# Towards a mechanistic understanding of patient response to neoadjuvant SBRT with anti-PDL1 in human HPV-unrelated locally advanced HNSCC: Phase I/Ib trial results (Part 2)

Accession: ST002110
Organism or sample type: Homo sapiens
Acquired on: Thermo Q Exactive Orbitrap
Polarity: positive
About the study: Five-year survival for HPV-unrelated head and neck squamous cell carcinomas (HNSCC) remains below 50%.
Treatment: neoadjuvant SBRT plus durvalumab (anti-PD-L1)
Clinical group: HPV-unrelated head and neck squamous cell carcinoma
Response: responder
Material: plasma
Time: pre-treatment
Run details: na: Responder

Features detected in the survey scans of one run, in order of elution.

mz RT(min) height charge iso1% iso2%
318.060 0.76 1.0e5 - - -
153.033 0.76 5.0e4 - - -
608.174 0.77 3.0e5 - - -
674.076 0.77 2.2e5 1 27 -
133.069 0.77 1.7e5 - - -
915.231 0.77 1.1e5 - - -
85.078 0.77 5.7e4 - - -
101.047 0.77 5.2e4 - - -
879.283 0.77 4.7e4 - - -
190.084 0.77 4.4e4 - - -
169.097 0.77 4.3e4 - - -
164.067 0.77 4.3e4 - - -
952.172 0.77 1.8e5 1 50 -
175.031 0.77 1.8e5 - - -
355.011 0.77 1.7e5 - - -
176.010 0.77 1.1e5 - - -
624.143 0.77 7.1e4 - - -
94.546 0.77 5.1e4 - - -
146.044 0.78 2.2e5 - - -
124.036 0.78 1.0e5 - - -
649.099 0.78 8.3e4 - - -
140.991 0.78 5.9e4 - - -
102.535 0.78 8.2e4 - - -
176.055 0.78 5.3e4 - - -
132.085 0.78 4.3e4 - - -
384.994 0.79 1.1e5 - - -
661.085 0.79 1.1e5 - - -
124.956 0.79 7.5e4 - - -
178.949 0.79 5.6e4 - - -
610.148 0.79 4.6e4 - - -
96.044 0.79 2.9e4 - - -
111.039 0.79 3.0e5 - - -
86.060 0.79 2.6e5 - - -
75.063 0.79 2.3e5 - - -
90.507 0.79 1.3e5 - - -
299.105 0.79 1.1e5 - - -
135.003 0.79 1.1e5 - - -
386.991 0.79 1.0e5 - - -
129.102 0.79 8.8e4 - - -
372.994 0.79 8.7e4 - - -
676.075 0.79 8.2e4 - - -
353.009 0.79 6.6e4 - - -
205.086 0.79 6.3e4 - - -
900.263 0.79 6.1e4 - - -
631.129 0.79 5.7e4 - - -
162.065 0.79 5.7e4 - - -
624.138 0.79 4.9e4 - - -
130.988 0.79 4.6e4 - - -
152.071 0.79 4.6e4 - - -
163.039 0.79 3.3e4 - - -
210.009 0.80 1.4e5 - - -
99.092 0.80 1.3e5 - - -
113.107 0.80 5.4e4 - - -
131.118 0.80 3.8e4 - - -
151.035 0.81 2.0e5 - - -
609.146 0.81 1.7e5 - - -
70.065 0.81 1.6e5 - - -
115.087 0.81 1.5e5 - - -
175.013 0.81 1.4e5 - - -
108.023 0.81 1.0e5 - - -
192.050 0.81 1.0e5 - - -
901.236 0.81 9.7e4 - - -
132.531 0.81 9.5e4 - - -
934.198 0.81 9.5e4 1 69 -
132.048 0.81 6.7e4 - - -
140.082 0.81 5.8e4 - - -
111.092 0.81 5.5e4 - - -
128.118 0.81 4.7e4 - - -
91.027 0.81 4.6e4 - - -
250.147 0.81 3.9e4 - - -
219.097 0.81 2.9e4 - - -
646.101 0.81 1.3e5 - - -
664.088 0.81 1.3e5 1 46 -
145.097 0.81 1.3e5 - - -
280.162 0.81 1.1e5 - - -
106.086 0.81 1.1e5 - - -
647.102 0.81 1.0e5 - - -
648.101 0.81 9.9e4 - - -
356.009 0.81 9.8e4 - - -
527.182 0.81 9.4e4 - - -
634.105 0.81 9.3e4 - - -
89.071 0.81 9.2e4 - - -
636.105 0.81 8.7e4 - - -
391.283 0.81 7.8e4 - - -
357.008 0.81 7.7e4 - - -
90.091 0.81 7.1e4 - - -
933.198 0.81 7.1e4 - - -
587.193 0.81 6.7e4 - - -
70.013 0.81 6.2e4 - - -
72.044 0.81 6.1e4 - - -
921.195 0.81 6.0e4 - - -
124.039 0.81 5.5e4 - - -
310.022 0.81 5.4e4 - - -
676.051 0.81 4.0e4 - - -
160.080 0.81 3.4e4 - - -
369.041 0.82 1.2e5 - - -
297.107 0.82 5.9e4 - - -
736.076 0.82 5.3e4 - - -
155.003 0.82 5.2e4 - - -
71.049 0.82 3.8e4 - - -
166.026 0.82 1.1e5 - - -
103.058 0.82 6.4e4 - - -
182.014 0.82 4.0e4 - - -
160.097 0.82 3.1e4 - - -
134.039 0.83 1.4e5 - - -
197.153 0.83 2.8e4 - - -
114.055 0.84 1.7e5 - - -
116.107 0.84 1.6e5 - - -
113.071 0.84 1.5e5 - - -
640.106 0.84 6.4e4 - - -
163.075 0.84 3.2e4 - - -
130.098 0.84 3.2e4 - - -
83.536 0.84 2.5e4 - - -
354.011 0.84 2.2e5 - - -
106.520 0.84 7.1e4 - - -
676.074 0.84 6.3e4 - - -
171.006 0.84 5.6e4 - - -
162.034 0.84 3.5e4 - - -
199.169 0.84 3.4e4 - - -
127.979 0.85 4.7e4 - - -
391.986 0.85 4.3e4 - - -
143.070 0.85 4.1e4 - - -
203.067 0.85 2.9e4 - - -
86.060 0.86 2.3e5 - - -
219.047 0.86 2.0e5 - - -
134.117 0.86 1.1e5 - - -
143.930 0.86 6.8e4 - - -
92.071 0.86 4.7e4 - - -
580.095 0.86 4.0e4 - - -
675.078 0.86 3.7e4 - - -
85.028 0.86 3.5e4 - - -
428.037 0.86 2.8e4 - - -
95.044 0.87 3.3e4 - - -
176.983 0.87 3.0e4 - - -
133.032 0.87 2.5e5 - - -
148.043 0.87 9.2e4 - - -
129.018 0.87 6.6e4 - - -
104.053 0.87 4.6e4 - - -
130.977 0.87 4.3e4 - - -
112.519 0.87 4.3e4 - - -
127.087 0.87 3.4e4 - - -
359.007 0.87 3.0e4 - - -
123.044 0.88 2.7e5 - - -
229.154 0.88 1.6e5 - - -
229.012 0.88 1.4e5 - - -
192.069 0.88 1.4e5 - - -
148.097 0.88 1.2e5 - - -
119.049 0.88 1.2e5 - - -
193.034 0.88 8.7e4 - - -
205.029 0.88 8.4e4 - - -
147.029 0.88 8.0e4 - - -
175.024 0.88 5.9e4 - - -
231.007 0.88 5.5e4 - - -
127.075 0.88 5.1e4 - - -
187.985 0.88 4.8e4 - - -
139.003 0.88 4.8e4 - - -
538.035 0.88 4.7e4 - - -
162.076 0.88 4.5e4 - - -
73.065 0.88 4.5e4 - - -
185.988 0.88 4.4e4 - - -
135.101 0.88 4.2e4 - - -
345.018 0.88 4.1e4 - - -
186.993 0.88 4.0e4 - - -
527.083 0.88 3.9e4 - - -
216.018 0.88 3.7e4 - - -
173.002 0.88 2.8e4 - - -
147.044 0.88 1.8e5 - - -
87.055 0.88 5.9e4 - - -
172.004 0.88 5.2e4 - - -
156.023 0.88 3.3e4 - - -
101.096 0.88 3.1e4 - - -
140.996 0.89 2.7e5 - - -
443.986 0.89 1.4e5 - - -
142.991 0.89 1.1e5 - - -
236.957 0.89 8.0e4 - - -
352.016 0.89 7.6e4 - - -
159.113 0.89 5.3e4 - - -
187.126 0.89 5.3e4 - - -
174.034 0.89 4.9e4 - - -
169.086 0.89 4.1e4 - - -
339.037 0.89 4.1e4 - - -
289.981 0.89 4.0e4 - - -
691.011 0.89 4.0e4 - - -
213.185 0.89 3.4e4 - - -
708.037 0.89 3.3e4 - - -
158.081 0.89 3.3e4 - - -
142.984 0.89 2.8e4 - - -
158.972 0.89 2.6e4 - - -
139.112 0.89 2.5e4 - - -
344.013 0.89 2.9e5 - - -
629.105 0.89 2.3e5 1 34 -
363.036 0.89 1.2e5 - - -
215.128 0.89 9.1e4 - - -
434.991 0.89 7.2e4 - - -
202.029 0.89 6.8e4 - - -
695.017 0.89 6.1e4 - - -
95.085 0.89 5.4e4 - - -
107.019 0.89 5.4e4 - - -
172.152 0.89 5.2e4 - - -
128.107 0.89 4.6e4 - - -
352.046 0.89 4.5e4 - - -
372.994 0.89 4.3e4 - - -
447.992 0.89 4.1e4 - - -
96.044 0.89 3.9e4 - - -
111.055 0.89 3.7e4 - - -
123.080 0.89 3.4e4 - - -
241.154 0.89 3.3e4 - - -
627.110 0.89 2.5e4 - - -
179.093 0.90 5.2e4 - - -
112.519 0.90 5.0e4 - - -
109.101 0.90 3.7e4 - - -
283.262 0.90 5.7e4 - - -
247.143 0.91 5.1e4 - - -
128.071 0.91 4.5e4 - - -
127.039 0.91 3.3e4 - - -
91.054 0.91 2.8e4 - - -
169.097 0.92 5.0e4 - - -
228.232 0.92 3.6e4 - - -
252.174 0.92 3.2e4 - - -
175.511 0.92 1.6e5 - - -
98.096 0.92 5.6e4 - - -
387.989 0.92 4.1e4 - - -
238.952 0.92 3.8e4 - - -
694.018 0.92 3.7e4 - - -
102.535 0.92 2.9e4 - - -
113.107 0.92 2.8e4 - - -
122.547 0.93 9.8e4 - - -
195.526 0.93 6.6e4 - - -
155.107 0.93 5.8e4 - - -
196.024 0.93 4.7e4 - - -
138.480 0.93 3.1e4 - - -
91.027 0.93 3.0e4 - - -
339.011 0.94 2.4e4 - - -
154.050 0.94 2.2e4 - - -
87.092 0.94 2.3e5 - - -
302.020 0.94 2.3e5 - - -
88.039 0.94 1.5e5 - - -
81.070 0.94 4.2e4 - - -
69.070 0.94 4.2e4 - - -
160.097 0.94 3.9e4 - - -
130.123 0.94 3.5e4 - - -
176.128 0.94 3.4e4 - - -
196.993 0.94 3.2e4 - - -
234.170 0.94 3.1e4 - - -
153.033 0.94 2.4e4 - - -
85.065 0.95 5.6e4 - - -
127.075 0.95 5.6e4 - - -
252.943 0.95 3.3e4 - - -
149.988 0.95 3.2e4 - - -
235.169 0.95 2.8e4 - - -
100.039 0.96 6.8e4 - - -
214.003 0.96 6.6e4 - - -
174.012 0.96 3.6e4 - - -
303.921 0.96 2.8e4 - - -
94.065 0.96 2.6e4 - - -
214.988 0.96 2.3e4 - - -
355.024 0.96 1.2e5 - - -
88.503 0.96 3.8e4 - - -
358.021 0.96 2.4e4 - - -
372.022 0.97 2.2e5 - - -
370.023 0.97 1.8e5 - - -
338.016 0.97 6.3e4 - - -
112.520 0.97 5.8e4 - - -
477.103 0.97 5.7e4 - - -
157.097 0.97 3.5e4 - - -
182.022 0.97 3.1e4 - - -
85.028 0.97 3.0e4 - - -
241.154 0.97 3.0e4 - - -
331.915 0.97 2.9e4 - - -
123.080 0.97 2.7e4 - - -
220.051 0.97 2.7e4 - - -
694.019 0.97 2.7e4 - - -
124.039 0.97 2.7e4 - - -
303.023 0.97 2.6e4 - - -
137.060 0.97 2.4e4 - - -
203.067 0.97 2.2e4 - - -
237.954 0.97 7.7e4 - - -
179.093 0.97 4.7e4 - - -
157.086 0.97 3.9e4 - - -
143.107 0.97 3.4e4 - - -
87.080 0.97 3.3e4 - - -
166.026 0.97 3.0e4 - - -
488.960 0.97 2.8e4 - - -
113.107 0.97 2.0e4 - - -
172.977 0.98 2.3e5 - - -
125.096 0.98 3.6e4 - - -
716.022 0.98 3.1e4 - - -
157.122 0.98 2.6e4 - - -
88.039 1.00 1.1e5 - - -
209.154 1.00 1.8e4 - - -
112.520 1.00 7.0e4 - - -
151.941 1.00 6.0e4 - - -
158.117 1.00 5.3e4 - - -
120.102 1.00 4.8e4 - - -
127.087 1.00 3.3e4 - - -
96.515 1.00 3.1e4 - - -
95.044 1.00 3.1e4 - - -
189.959 1.00 3.0e4 - - -
181.122 1.00 2.9e4 - - -
101.011 1.00 2.9e4 - - -
227.200 1.00 2.5e4 - - -
125.107 1.01 1.7e5 - - -
369.024 1.01 1.6e5 - - -
143.118 1.01 1.0e5 - - -
176.128 1.01 3.3e4 - - -
134.106 1.01 3.2e4 - - -
154.936 1.01 2.3e4 - - -
126.091 1.01 2.3e4 - - -
79.018 1.01 6.1e4 - - -
126.055 1.01 2.8e4 - - -
155.082 1.01 2.4e4 - - -
351.020 1.02 4.7e4 - - -
116.524 1.02 2.2e4 - - -
137.964 1.02 2.1e4 - - -
146.081 1.02 3.8e4 - - -
161.128 1.02 2.7e4 - - -
145.134 1.03 9.0e4 - - -
102.535 1.03 3.1e4 - - -
250.147 1.03 2.5e4 - - -
159.083 1.03 2.4e4 - - -
324.001 1.03 2.3e4 - - -
144.138 1.04 9.3e4 - - -
252.943 1.04 3.0e4 - - -
127.075 1.04 3.7e4 - - -
120.026 1.05 3.2e4 - - -
99.080 1.05 2.5e4 - - -
194.117 1.06 8.2e4 - - -
127.967 1.06 2.7e4 - - -
86.079 1.06 2.4e4 - - -
117.959 1.06 1.7e5 - - -
125.972 1.06 6.9e4 - - -
226.083 1.06 4.6e4 - - -
155.070 1.06 2.4e4 - - -
198.052 1.06 2.1e4 - - -
162.058 1.07 5.5e4 - - -
489.958 1.07 3.9e4 - - -
176.010 1.07 3.1e4 - - -
110.009 1.07 2.4e4 - - -
237.096 1.07 2.2e4 - - -
708.037 1.07 2.1e4 - - -
378.040 1.08 1.6e5 1 20 -
373.015 1.08 1.0e5 - - -
181.026 1.08 1.0e5 - - -
355.042 1.08 6.3e4 - - -
135.970 1.08 3.6e4 - - -
353.045 1.08 3.5e4 - - -
144.043 1.08 3.3e4 - - -
331.915 1.08 3.0e4 - - -
196.045 1.08 2.9e4 - - -
154.050 1.08 2.7e4 - - -
94.065 1.08 2.6e4 - - -
252.174 1.08 2.5e4 - - -
83.037 1.08 2.3e4 - - -
187.984 1.08 2.1e4 - - -
391.986 1.08 1.9e4 - - -
153.066 1.08 1.1e5 - - -
157.994 1.08 3.5e4 - - -
102.536 1.08 3.2e4 - - -
199.999 1.08 2.5e4 - - -
358.020 1.08 2.5e4 - - -
101.079 1.08 2.4e4 - - -
101.011 1.08 2.2e4 - - -
629.152 1.08 2.2e4 - - -
112.076 1.08 2.2e4 - - -
126.055 1.09 1.9e4 - - -
397.071 1.09 7.4e4 - - -
201.972 1.10 2.5e4 - - -
794.887 1.11 3.0e4 - - -
124.977 1.11 2.0e4 - - -
102.055 1.12 1.5e5 - - -
83.068 1.12 7.4e4 - - -
78.999 1.12 3.1e4 - - -
116.524 1.12 2.7e4 - - -
91.027 1.12 2.2e4 - - -
220.063 1.12 3.4e4 - - -
488.960 1.12 2.3e4 - - -
334.912 1.12 2.3e4 - - -
86.084 1.12 2.2e4 - - -
138.980 1.12 2.2e4 - - -
127.123 1.14 7.5e4 - - -
242.034 1.14 5.2e4 - - -
126.091 1.14 3.3e4 - - -
201.976 1.14 3.1e4 - - -
166.004 1.14 2.9e4 - - -
101.011 1.14 2.7e4 - - -
192.050 1.14 2.5e4 - - -
75.063 1.14 2.1e4 - - -
152.036 1.15 2.5e4 - - -
157.097 1.15 2.4e4 - - -
81.053 1.16 1.8e5 - - -
185.153 1.16 2.2e4 - - -
288.004 1.16 2.1e4 - - -
154.967 1.17 9.6e4 - - -
103.095 1.17 9.4e4 - - -
162.149 1.17 7.7e4 - - -
142.123 1.17 5.4e4 - - -
113.107 1.17 3.7e4 - - -
155.993 1.17 3.2e4 - - -
208.039 1.17 3.0e4 - - -
303.921 1.17 2.8e4 - - -
